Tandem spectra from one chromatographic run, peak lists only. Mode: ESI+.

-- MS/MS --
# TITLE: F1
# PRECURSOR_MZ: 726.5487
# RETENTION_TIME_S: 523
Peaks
[146.984:200]
[184.076:368]
[185.079:144]
[266.278:86]
[279.271:72]
[307.296:82]
[337.272:1000]
[338.277:88]
[339.289:297]
[340.288:76]
[361.272:123]
[362.278:66]
[363.286:207]
[365.302:63]
[392.293:60]
[502.499:54]
[520.508:83]
[542.490:827]
[543.497:402]
[583.515:53]
[585.523:146]
[586.529:64]
[587.540:100]
[666.480:604]
[667.485:328]
[668.479:71]
[669.500:72]
[685.442:73]

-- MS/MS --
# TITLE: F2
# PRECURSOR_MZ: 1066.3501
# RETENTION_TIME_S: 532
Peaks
[158.124:63]
[184.070:312]
[605.337:62]
[606.537:53]
[609.862:67]
[610.532:50]
[615.514:64]
[658.351:54]
[703.024:56]
[703.570:1000]
[704.578:582]
[705.578:107]
[722.339:62]
[725.557:576]
[726.571:168]
[727.570:74]
[728.517:51]
[728.568:47]
[733.520:62]
[744.571:51]
[764.543:99]
[769.609:55]
[797.623:59]
[808.571:55]
[809.606:48]
[810.590:47]
[816.116:77]
[845.916:47]

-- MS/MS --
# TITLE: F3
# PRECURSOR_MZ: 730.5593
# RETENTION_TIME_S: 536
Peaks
[146.982:40]
[184.073:1000]
[337.273:243]
[338.275:80]
[339.287:111]
[364.297:33]
[542.484:43]
[543.488:77]
[544.492:53]
[587.550:33]
[667.482:111]
[668.485:94]
[669.486:47]
[727.563:53]

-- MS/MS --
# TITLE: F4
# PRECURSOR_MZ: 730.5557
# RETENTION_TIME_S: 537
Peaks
[184.073:1000]
[185.076:42]
[337.270:165]
[338.275:69]
[339.285:98]
[363.284:33]
[542.486:37]
[543.494:88]
[544.495:90]
[667.484:111]
[668.482:96]
[727.560:33]

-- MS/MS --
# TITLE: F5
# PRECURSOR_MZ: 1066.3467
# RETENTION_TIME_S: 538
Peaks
[125.000:116]
[184.072:391]
[524.256:74]
[562.340:61]
[703.566:1000]
[704.582:478]
[705.583:137]
[706.583:78]
[725.552:673]
[726.560:182]
[727.568:122]
[731.561:90]
[734.542:51]
[742.566:67]
[754.572:73]
[807.626:60]
[809.583:71]
[816.583:89]
[924.650:84]
[1062.782:55]
[1063.116:57]

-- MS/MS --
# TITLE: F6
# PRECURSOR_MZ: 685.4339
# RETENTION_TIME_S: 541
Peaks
[95.090:39]
[135.131:33]
[146.984:33]
[155.009:33]
[159.096:41]
[184.071:63]
[211.095:41]
[264.285:32]
[300.158:43]
[314.148:50]
[380.223:33]
[435.283:52]
[437.300:33]
[495.304:34]
[496.265:55]
[496.332:48]
[497.271:35]
[497.360:36]
[512.479:32]
[552.325:40]
[607.435:116]
[608.443:55]
[609.426:61]
[627.441:66]
[628.438:77]
[629.412:37]
[665.458:39]
[685.436:1000]

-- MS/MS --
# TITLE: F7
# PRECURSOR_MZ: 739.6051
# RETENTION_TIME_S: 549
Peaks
[125.003:43]
[146.984:79]
[184.074:1000]
[185.080:61]
[361.275:38]
[381.296:368]
[382.296:67]
[535.513:52]
[536.512:32]
[557.478:31]
[601.524:69]
[602.533:41]
[681.484:209]
[682.488:78]
[683.496:107]
[684.513:34]

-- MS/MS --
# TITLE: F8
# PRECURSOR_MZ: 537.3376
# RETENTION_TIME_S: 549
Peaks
[139.077:158]
[167.075:112]
[173.130:71]
[185.078:87]
[193.047:82]
[195.193:93]
[203.179:76]
[207.059:82]
[208.136:210]
[213.071:243]
[216.179:77]
[236.131:461]
[237.114:196]
[254.134:132]
[278.151:117]
[285.249:84]
[296.142:87]
[298.131:80]
[298.171:92]
[366.265:77]
[407.150:81]
[421.244:142]
[425.212:173]
[447.366:79]
[481.277:81]
[535.324:301]
[535.435:87]
[537.334:1000]

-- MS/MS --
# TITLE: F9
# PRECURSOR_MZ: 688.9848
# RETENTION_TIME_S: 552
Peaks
[115.086:37]
[124.999:34]
[184.073:1000]
[185.074:31]
[186.122:34]
[233.175:64]
[367.267:30]
[389.251:38]
[429.282:36]
[549.488:63]
[550.519:107]
[551.521:32]
[679.464:42]
[685.425:68]

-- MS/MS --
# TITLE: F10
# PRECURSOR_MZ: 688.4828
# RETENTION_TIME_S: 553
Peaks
[101.060:48]
[115.078:39]
[116.107:47]
[117.093:74]
[157.122:58]
[175.134:84]
[184.075:1000]
[187.102:38]
[215.163:69]
[216.148:39]
[233.170:71]
[275.221:40]
[350.258:37]
[388.175:32]
[407.351:41]
[466.350:54]
[525.296:56]
[549.477:67]
[550.523:93]
[551.531:33]
[554.012:35]
[556.387:66]
[563.364:43]
[564.386:66]
[565.370:40]
[662.594:36]
[685.428:116]
[685.652:33]

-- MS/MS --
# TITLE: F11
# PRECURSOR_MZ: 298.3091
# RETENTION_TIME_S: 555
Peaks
[102.095:63]
[109.105:47]
[116.110:53]
[117.117:68]
[130.123:78]
[137.099:72]
[139.077:47]
[181.080:44]
[203.023:38]
[252.160:47]
[280.297:75]
[282.289:45]
[298.306:1000]

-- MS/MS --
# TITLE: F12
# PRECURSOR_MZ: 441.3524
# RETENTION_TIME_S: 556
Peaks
[109.104:75]
[123.086:67]
[125.027:67]
[133.059:40]
[134.061:82]
[139.039:42]
[167.039:130]
[181.087:52]
[192.179:45]
[195.071:54]
[233.994:45]
[309.172:58]
[328.191:84]
[329.199:72]
[441.353:1000]

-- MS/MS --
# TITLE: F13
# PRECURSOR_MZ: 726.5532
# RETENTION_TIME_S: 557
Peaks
[86.101:70]
[119.089:59]
[146.984:151]
[184.075:278]
[185.076:70]
[203.175:63]
[266.283:122]
[269.224:81]
[279.265:127]
[307.300:67]
[337.273:310]
[339.288:145]
[361.272:703]
[362.276:170]
[363.290:333]
[364.259:234]
[364.289:97]
[542.491:937]
[543.495:385]
[544.496:71]
[583.503:66]
[585.521:62]
[587.535:58]
[666.483:1000]
[667.483:436]
[668.486:137]
[723.422:58]
[726.562:208]

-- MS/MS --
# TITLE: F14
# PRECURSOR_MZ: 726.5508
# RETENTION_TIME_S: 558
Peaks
[107.088:58]
[131.085:65]
[135.118:69]
[146.981:151]
[184.074:331]
[185.079:80]
[203.181:99]
[266.282:145]
[279.267:163]
[330.282:69]
[337.276:317]
[338.272:57]
[339.289:174]
[361.273:895]
[362.275:318]
[363.289:223]
[364.259:385]
[365.263:116]
[390.282:72]
[542.487:987]
[543.492:308]
[544.498:79]
[583.505:55]
[587.547:64]
[666.480:1000]
[667.484:326]
[668.494:83]
[726.558:245]

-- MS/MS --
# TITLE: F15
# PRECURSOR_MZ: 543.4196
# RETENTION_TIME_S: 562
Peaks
[107.089:63]
[110.063:56]
[155.037:69]
[156.070:109]
[165.055:64]
[183.067:216]
[199.075:76]
[201.077:40]
[207.101:49]
[213.133:43]
[225.072:50]
[239.094:43]
[240.122:121]
[258.142:59]
[259.145:45]
[263.135:45]
[279.200:48]
[321.226:41]
[328.154:37]
[370.257:119]
[376.395:54]
[405.247:62]
[469.154:64]
[482.380:111]
[482.432:38]
[501.328:53]
[509.271:57]
[543.418:1000]

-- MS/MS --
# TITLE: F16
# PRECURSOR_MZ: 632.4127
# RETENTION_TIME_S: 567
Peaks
[97.065:64]
[193.089:199]
[197.120:58]
[200.102:63]
[211.098:1000]
[212.102:112]
[215.072:61]
[264.110:68]
[265.072:62]
[266.131:110]
[267.082:56]
[271.118:75]
[272.127:96]
[293.167:72]
[313.087:111]
[323.174:54]
[357.078:66]
[358.068:57]
[398.267:64]
[457.359:54]
[460.264:160]
[520.283:82]
[520.312:120]
[521.294:94]
[568.417:55]
[574.397:87]
[630.401:179]
[632.415:705]

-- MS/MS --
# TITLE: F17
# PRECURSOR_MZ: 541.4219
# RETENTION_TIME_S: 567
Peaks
[123.049:65]
[137.058:98]
[149.064:98]
[154.131:76]
[163.113:121]
[163.133:71]
[165.055:173]
[165.130:81]
[165.165:61]
[183.067:69]
[183.103:81]
[190.124:181]
[192.137:345]
[198.077:64]
[207.068:91]
[209.119:81]
[217.102:63]
[236.129:223]
[237.132:144]
[251.144:65]
[254.131:163]
[264.124:1000]
[282.130:113]
[284.142:65]
[293.136:116]
[295.131:63]
[338.200:64]
[403.358:80]

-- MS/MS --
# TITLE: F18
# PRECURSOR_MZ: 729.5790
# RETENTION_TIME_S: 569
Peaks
[184.074:1000]
[185.077:34]
[307.297:30]
[337.274:193]
[338.271:45]
[339.287:118]
[362.275:60]
[363.289:108]
[364.282:38]
[542.490:42]
[543.499:86]
[587.535:32]
[667.485:55]
[668.494:36]
[726.563:50]
[727.563:39]

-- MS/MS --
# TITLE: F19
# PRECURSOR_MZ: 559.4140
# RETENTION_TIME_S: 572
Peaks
[117.070:31]
[121.103:45]
[177.089:1000]
[178.088:57]
[193.119:384]
[194.079:33]
[194.120:85]
[199.090:83]
[237.146:44]
[251.190:50]
[270.210:33]
[281.175:110]
[282.174:42]
[309.200:265]
[311.216:35]
[337.233:98]
[413.287:177]
[441.321:36]

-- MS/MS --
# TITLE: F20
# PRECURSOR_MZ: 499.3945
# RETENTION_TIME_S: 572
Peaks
[167.181:53]
[187.158:74]
[281.100:40]
[375.249:61]
[499.392:1000]

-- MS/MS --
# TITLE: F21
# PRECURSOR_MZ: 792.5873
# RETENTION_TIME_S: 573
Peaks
[146.983:33]
[184.074:1000]
[185.078:73]
[605.549:181]
[606.554:103]
[733.514:98]
[734.515:50]
[735.530:46]
[792.591:87]

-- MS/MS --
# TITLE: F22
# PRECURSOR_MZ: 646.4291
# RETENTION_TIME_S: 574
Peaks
[118.062:31]
[161.100:34]
[175.107:33]
[184.072:31]
[188.145:31]
[197.155:57]
[198.154:31]
[211.166:40]
[213.128:39]
[216.098:67]
[225.111:48]
[228.087:56]
[234.152:140]
[263.146:39]
[280.158:83]
[281.155:75]
[282.166:47]
[362.163:60]
[391.205:58]
[432.227:41]
[474.276:76]
[475.286:43]
[534.300:95]
[535.306:33]
[586.413:193]
[587.414:39]
[588.406:31]
[646.431:1000]

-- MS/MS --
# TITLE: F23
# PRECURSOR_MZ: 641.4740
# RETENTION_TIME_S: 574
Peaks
[111.045:47]
[135.043:42]
[139.079:40]
[176.142:37]
[177.150:56]
[189.116:35]
[207.137:156]
[211.057:37]
[216.137:52]
[218.119:65]
[234.151:529]
[235.144:61]
[262.145:261]
[263.142:36]
[280.154:1000]
[281.157:171]
[298.155:61]
[307.228:32]
[310.318:33]
[311.289:33]
[410.277:38]
[439.163:36]
[479.331:41]
[599.338:35]

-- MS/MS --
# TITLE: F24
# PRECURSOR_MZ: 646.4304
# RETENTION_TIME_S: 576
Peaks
[184.084:29]
[221.080:44]
[225.110:31]
[232.137:41]
[234.145:114]
[235.147:44]
[241.108:32]
[257.102:41]
[262.146:52]
[264.146:34]
[280.156:94]
[281.157:37]
[285.126:59]
[305.137:35]
[355.245:47]
[383.199:30]
[389.186:32]
[389.227:38]
[391.212:30]
[407.237:30]
[472.266:32]
[474.286:55]
[534.305:61]
[584.406:34]
[586.406:284]
[587.400:29]
[644.417:142]
[646.428:1000]

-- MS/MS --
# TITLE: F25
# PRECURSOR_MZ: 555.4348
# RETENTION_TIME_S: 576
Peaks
[121.102:33]
[163.114:61]
[175.074:47]
[181.123:381]
[182.127:90]
[197.083:39]
[206.117:49]
[208.135:167]
[226.140:32]
[234.111:35]
[236.128:1000]
[237.133:117]
[252.118:76]
[254.138:158]
[267.085:48]
[446.249:51]

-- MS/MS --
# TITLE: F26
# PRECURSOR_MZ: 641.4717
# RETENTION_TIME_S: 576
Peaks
[121.106:62]
[165.162:48]
[176.073:48]
[176.145:70]
[207.139:134]
[208.150:53]
[216.133:69]
[232.133:65]
[233.136:86]
[234.148:546]
[235.151:79]
[251.126:48]
[252.162:55]
[260.127:133]
[262.146:131]
[278.136:151]
[280.151:1000]
[281.163:147]
[282.174:47]
[296.151:101]
[298.157:51]
[472.255:74]
[477.312:242]
[477.444:61]
[530.331:48]
[532.299:50]
[584.391:64]
[639.440:48]

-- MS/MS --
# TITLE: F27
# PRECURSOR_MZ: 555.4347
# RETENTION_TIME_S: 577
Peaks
[99.048:39]
[146.096:42]
[165.058:42]
[179.106:94]
[181.086:46]
[181.122:430]
[188.113:42]
[197.081:53]
[206.117:44]
[208.135:47]
[211.102:59]
[216.102:93]
[221.082:125]
[221.115:47]
[226.145:69]
[234.112:293]
[236.127:1000]
[237.131:105]
[252.126:86]
[254.136:154]
[267.083:47]
[270.128:58]
[270.168:46]
[311.296:42]
[312.294:55]
[446.243:114]
[446.294:53]
[553.394:63]

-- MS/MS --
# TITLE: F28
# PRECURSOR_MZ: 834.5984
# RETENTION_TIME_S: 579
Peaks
[119.088:33]
[146.981:81]
[184.074:1000]
[185.077:39]
[236.238:263]
[237.241:33]
[252.262:32]
[254.253:39]
[264.268:355]
[265.276:93]
[361.271:105]
[462.470:44]
[474.463:199]
[475.471:64]
[492.474:576]
[493.476:219]
[494.491:53]
[628.534:33]
[629.531:38]
[649.520:49]
[651.526:92]
[775.532:53]
[777.543:56]
[816.580:145]
[817.591:76]
[818.601:31]
[832.577:56]
[834.586:182]

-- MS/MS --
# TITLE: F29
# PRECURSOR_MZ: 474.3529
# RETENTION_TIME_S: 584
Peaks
[125.102:47]
[137.057:53]
[150.094:59]
[153.058:88]
[155.072:64]
[165.089:45]
[169.088:183]
[177.019:67]
[183.127:51]
[195.062:51]
[197.085:103]
[197.158:43]
[200.128:76]
[213.079:53]
[270.148:65]
[361.193:80]
[362.229:317]
[363.201:76]
[471.477:49]
[474.354:1000]

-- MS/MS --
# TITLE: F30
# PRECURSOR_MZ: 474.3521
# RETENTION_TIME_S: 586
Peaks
[116.081:37]
[123.115:49]
[143.088:31]
[183.063:74]
[215.059:31]
[229.101:32]
[249.068:295]
[250.103:33]
[268.300:42]
[305.126:606]
[305.185:32]
[306.130:53]
[309.099:34]
[361.191:1000]
[362.192:371]
[363.204:62]
[363.228:53]
[364.191:31]
[364.238:33]
[417.248:107]
[474.353:599]

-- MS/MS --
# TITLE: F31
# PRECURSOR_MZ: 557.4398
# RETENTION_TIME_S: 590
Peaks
[137.040:76]
[151.066:66]
[163.075:55]
[167.078:80]
[176.017:65]
[189.170:74]
[208.101:51]
[240.228:46]
[272.147:80]
[311.292:213]
[354.337:64]
[355.164:51]
[423.389:78]
[557.435:1000]

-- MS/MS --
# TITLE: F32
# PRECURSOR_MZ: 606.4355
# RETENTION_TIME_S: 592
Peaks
[148.115:87]
[158.048:88]
[179.126:79]
[189.132:95]
[190.119:110]
[217.121:235]
[218.126:88]
[219.142:166]
[230.152:73]
[234.147:131]
[235.136:165]
[236.148:198]
[245.121:77]
[258.149:596]
[259.152:180]
[276.162:1000]
[295.183:83]
[304.163:99]
[322.166:316]
[323.165:115]
[336.180:477]
[337.184:103]
[365.193:134]
[383.182:105]
[434.286:539]
[435.291:145]
[494.306:178]
[606.439:462]

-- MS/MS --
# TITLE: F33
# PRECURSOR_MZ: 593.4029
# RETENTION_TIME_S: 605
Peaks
[104.109:41]
[137.059:47]
[138.070:44]
[184.074:197]
[195.059:73]
[207.095:45]
[208.106:54]
[213.076:150]
[237.206:49]
[269.132:47]
[282.206:41]
[285.140:46]
[297.119:54]
[350.167:43]
[369.178:51]
[421.282:65]
[435.196:65]
[479.287:46]
[480.265:102]
[481.288:94]
[531.362:111]
[533.409:51]
[590.425:43]
[591.386:198]
[591.515:43]
[593.398:1000]

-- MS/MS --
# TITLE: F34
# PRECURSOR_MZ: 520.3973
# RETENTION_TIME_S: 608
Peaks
[108.089:50]
[123.085:52]
[145.102:92]
[147.082:52]
[149.097:153]
[151.076:50]
[165.072:49]
[184.080:58]
[188.108:96]
[190.124:106]
[191.106:280]
[208.062:100]
[208.132:75]
[209.121:62]
[219.102:112]
[232.132:132]
[237.108:77]
[250.141:1000]
[251.143:128]
[278.139:356]
[296.151:174]
[297.147:64]
[362.279:80]
[362.378:53]
[370.318:49]
[408.278:98]
[503.477:52]
[520.399:365]

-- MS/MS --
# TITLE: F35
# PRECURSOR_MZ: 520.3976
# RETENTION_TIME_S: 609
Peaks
[147.093:39]
[148.074:36]
[149.098:133]
[163.111:60]
[177.126:34]
[180.066:48]
[182.123:44]
[190.122:157]
[191.108:318]
[192.115:48]
[208.126:48]
[209.120:42]
[214.124:34]
[219.100:110]
[232.132:192]
[236.142:63]
[250.144:1000]
[251.143:133]
[252.146:52]
[260.133:41]
[265.134:34]
[278.136:395]
[296.148:266]
[297.148:39]
[362.260:85]
[408.273:170]
[409.284:37]
[520.395:501]

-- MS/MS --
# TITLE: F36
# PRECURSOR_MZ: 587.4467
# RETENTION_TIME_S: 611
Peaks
[165.095:36]
[177.089:1000]
[178.089:147]
[191.107:51]
[193.049:49]
[193.119:373]
[207.136:81]
[211.060:73]
[267.119:52]
[281.178:84]
[309.204:66]
[325.231:32]
[337.231:217]
[338.249:50]
[441.321:109]
[442.318:45]
[469.349:112]
[470.353:49]
[497.369:54]

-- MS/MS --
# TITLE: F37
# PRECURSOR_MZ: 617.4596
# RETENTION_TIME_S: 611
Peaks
[96.061:82]
[104.110:67]
[177.089:1000]
[178.095:91]
[179.102:67]
[193.114:73]
[221.121:144]
[237.145:63]
[265.180:286]
[267.178:83]
[279.187:73]
[282.192:70]
[287.163:63]
[309.198:278]
[310.210:161]
[311.199:50]
[337.234:54]
[338.225:74]
[342.146:55]
[345.233:58]
[355.256:66]
[425.311:87]
[441.321:137]
[470.354:56]
[503.352:88]
[615.355:65]
[617.462:112]

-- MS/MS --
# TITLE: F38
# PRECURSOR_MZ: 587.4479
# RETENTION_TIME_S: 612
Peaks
[135.123:48]
[141.090:43]
[149.054:35]
[151.103:50]
[177.089:1000]
[178.095:187]
[179.106:80]
[179.189:46]
[193.049:48]
[193.118:222]
[194.116:65]
[212.065:66]
[213.083:35]
[222.133:40]
[235.148:49]
[281.178:72]
[281.222:38]
[283.278:33]
[297.199:50]
[299.317:47]
[309.202:81]
[323.199:63]
[335.215:50]
[337.231:37]
[338.249:32]
[381.263:33]
[441.318:112]
[479.269:32]

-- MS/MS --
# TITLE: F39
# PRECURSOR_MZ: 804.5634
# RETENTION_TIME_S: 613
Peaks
[86.098:63]
[101.076:75]
[184.074:1000]
[185.084:93]
[185.132:56]
[265.259:61]
[274.974:64]
[308.114:45]
[314.283:81]
[333.311:60]
[444.345:64]
[467.257:54]
[476.311:52]
[478.313:49]
[492.360:48]
[504.345:89]
[526.321:45]
[586.786:53]
[600.506:67]
[603.533:97]
[621.483:74]
[621.530:48]
[625.511:243]
[664.579:48]
[745.478:56]
[749.517:403]
[802.559:85]
[802.657:64]

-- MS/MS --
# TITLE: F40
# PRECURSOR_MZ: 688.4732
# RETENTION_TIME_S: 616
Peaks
[123.039:63]
[184.075:123]
[216.134:36]
[218.156:46]
[251.090:138]
[252.090:33]
[253.137:42]
[288.194:37]
[309.149:38]
[310.155:64]
[312.104:39]
[325.142:33]
[370.269:41]
[427.159:40]
[437.282:43]
[438.042:42]
[456.290:55]
[464.403:35]
[517.346:44]
[576.375:36]
[577.363:33]
[610.467:39]
[611.567:35]
[626.444:47]
[628.448:148]
[629.455:38]
[686.452:108]
[688.472:1000]

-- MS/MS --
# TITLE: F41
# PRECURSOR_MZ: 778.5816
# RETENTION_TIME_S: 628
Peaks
[93.078:82]
[125.000:62]
[131.088:73]
[134.110:72]
[146.983:661]
[164.010:67]
[184.074:1000]
[203.210:75]
[239.237:57]
[263.203:64]
[292.304:68]
[361.275:187]
[362.274:70]
[385.269:77]
[386.281:59]
[387.291:142]
[389.303:82]
[441.242:83]
[467.247:59]
[575.514:136]
[577.521:264]
[597.493:512]
[598.492:147]
[599.503:352]
[721.493:522]
[722.483:160]
[723.491:385]
[776.578:98]

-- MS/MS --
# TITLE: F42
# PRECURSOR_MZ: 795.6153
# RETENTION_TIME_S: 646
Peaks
[146.978:47]
[184.075:1000]
[468.229:34]
[653.539:51]
[654.558:34]
[735.526:102]
[736.553:68]
[737.546:30]
[749.499:31]
[795.605:81]

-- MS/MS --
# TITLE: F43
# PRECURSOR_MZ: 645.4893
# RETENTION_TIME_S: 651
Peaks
[145.101:67]
[177.090:1000]
[192.116:48]
[193.119:72]
[194.111:44]
[209.159:75]
[211.121:39]
[237.109:45]
[237.138:50]
[262.241:40]
[264.272:38]
[265.176:143]
[281.198:59]
[283.187:37]
[286.145:86]
[305.151:62]
[309.198:262]
[310.206:50]
[325.230:42]
[337.234:338]
[341.230:37]
[378.216:55]
[411.256:40]
[448.333:59]
[469.351:223]
[470.361:54]
[613.311:39]
[642.483:56]

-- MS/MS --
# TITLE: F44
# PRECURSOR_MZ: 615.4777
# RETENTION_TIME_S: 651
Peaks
[177.090:1000]
[177.857:50]
[178.095:177]
[192.116:60]
[193.119:678]
[193.163:48]
[197.075:60]
[209.152:37]
[228.189:43]
[238.152:73]
[265.119:77]
[265.177:56]
[277.144:52]
[309.198:236]
[325.233:40]
[327.302:39]
[337.232:425]
[338.234:130]
[353.261:46]
[355.248:84]
[380.287:67]
[437.233:47]
[469.341:266]
[470.355:81]
[497.386:51]
[559.227:55]
[600.516:58]
[613.325:39]

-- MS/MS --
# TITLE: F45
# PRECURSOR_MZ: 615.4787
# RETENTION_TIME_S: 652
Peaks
[177.088:1000]
[178.090:120]
[179.103:33]
[193.119:440]
[194.121:107]
[209.147:48]
[309.202:69]
[337.231:320]
[338.245:41]
[469.344:163]
[470.348:122]
[497.376:69]

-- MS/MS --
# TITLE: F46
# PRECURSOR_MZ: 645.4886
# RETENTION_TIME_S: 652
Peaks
[163.139:47]
[177.090:1000]
[178.093:135]
[179.109:67]
[193.122:301]
[194.121:132]
[207.136:67]
[237.137:52]
[262.146:61]
[265.174:313]
[266.182:112]
[281.210:58]
[286.143:59]
[290.180:44]
[309.197:160]
[310.206:91]
[332.222:98]
[337.234:293]
[338.237:81]
[378.247:99]
[381.146:51]
[381.263:45]
[469.347:101]
[470.353:55]
[497.368:47]
[579.562:72]
[600.514:50]
[643.512:47]

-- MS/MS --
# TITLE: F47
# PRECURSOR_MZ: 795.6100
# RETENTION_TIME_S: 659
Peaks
[109.102:31]
[111.117:45]
[120.971:35]
[146.985:55]
[147.986:33]
[184.074:1000]
[294.109:34]
[308.300:33]
[364.285:33]
[590.571:64]
[611.552:58]
[734.532:48]
[735.533:113]
[736.532:51]
[737.535:82]
[739.474:41]
[739.633:33]
[751.550:35]
[792.581:35]
[793.593:39]
[795.610:162]

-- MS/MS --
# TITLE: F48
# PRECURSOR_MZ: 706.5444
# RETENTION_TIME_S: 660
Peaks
[119.050:43]
[125.060:47]
[169.106:58]
[184.074:1000]
[186.082:32]
[205.197:54]
[214.111:38]
[220.150:48]
[245.227:41]
[255.117:33]
[262.258:47]
[264.264:119]
[265.269:62]
[280.268:56]
[311.181:35]
[313.165:32]
[339.298:82]
[340.290:59]
[342.302:46]
[354.159:34]
[420.260:38]
[481.427:34]
[493.325:45]
[524.482:40]
[562.516:32]
[563.540:57]
[565.549:49]
[667.465:37]

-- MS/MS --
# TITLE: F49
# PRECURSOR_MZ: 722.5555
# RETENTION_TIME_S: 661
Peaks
[184.074:1000]
[185.076:82]
[361.272:31]
[681.484:36]
[720.589:115]
[722.555:860]

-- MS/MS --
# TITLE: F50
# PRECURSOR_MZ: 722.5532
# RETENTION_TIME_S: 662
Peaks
[184.074:1000]
[185.078:74]
[681.485:34]
[720.596:67]
[722.553:584]

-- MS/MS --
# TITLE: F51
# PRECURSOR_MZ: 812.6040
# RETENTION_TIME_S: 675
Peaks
[87.105:56]
[146.980:101]
[184.073:1000]
[186.073:89]
[207.996:52]
[208.018:56]
[267.117:59]
[385.230:43]
[467.238:50]
[601.574:55]
[604.530:69]
[605.535:177]
[607.563:60]
[623.527:47]
[626.513:63]
[627.524:122]
[628.532:88]
[749.491:69]
[750.503:85]
[750.554:44]
[751.519:62]
[752.508:114]
[755.501:64]
[770.473:51]
[771.487:58]
[808.561:62]
[810.598:200]
[812.607:120]

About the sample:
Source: Homo sapiens
Acquired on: maXis
Sample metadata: method: Bruker maXis Impact II, C18 reversed-phase LC-MS/MS; material: sputum; clinical group: cystic fibrosis; extract: ethyl acetate and methanol
Project: Longitudinal CF Sputum Samples
Tags: Cystic Fibrosis
